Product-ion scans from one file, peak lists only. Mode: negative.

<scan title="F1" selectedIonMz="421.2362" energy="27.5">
<mz>163.1129 339.2335</mz>
<rel>100 49</rel>
</scan>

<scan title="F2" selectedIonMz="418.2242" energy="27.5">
<mz>59.0140 61.9883</mz>
<rel>4 100</rel>
</scan>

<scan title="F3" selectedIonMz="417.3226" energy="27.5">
<mz>59.0138</mz>
<rel>100</rel>
</scan>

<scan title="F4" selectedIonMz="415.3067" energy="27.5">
<mz>59.0138</mz>
<rel>100</rel>
</scan>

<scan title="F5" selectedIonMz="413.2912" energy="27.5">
<mz>59.0139</mz>
<rel>100</rel>
</scan>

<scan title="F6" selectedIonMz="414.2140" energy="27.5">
<mz>61.9884</mz>
<rel>100</rel>
</scan>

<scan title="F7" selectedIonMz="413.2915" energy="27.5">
<mz>59.0139</mz>
<rel>100</rel>
</scan>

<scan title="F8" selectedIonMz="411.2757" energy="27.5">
<mz>59.0139</mz>
<rel>100</rel>
</scan>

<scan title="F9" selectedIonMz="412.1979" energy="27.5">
<mz>61.9883</mz>
<rel>100</rel>
</scan>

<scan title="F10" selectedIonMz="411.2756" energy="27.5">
<mz>59.0139</mz>
<rel>100</rel>
</scan>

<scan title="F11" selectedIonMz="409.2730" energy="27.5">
<mz>101.0937 108.1426 225.7854 316.2375 369.8569</mz>
<rel>89 86 100 85 100</rel>
</scan>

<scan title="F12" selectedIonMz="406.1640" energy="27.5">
<mz>61.9883</mz>
<rel>100</rel>
</scan>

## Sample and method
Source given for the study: Alsophila spinulosa
Instrument: Q Exactive
Dataset: Reference metabolome of Alsophila spinulosa, several tissues, redundant spectra removed
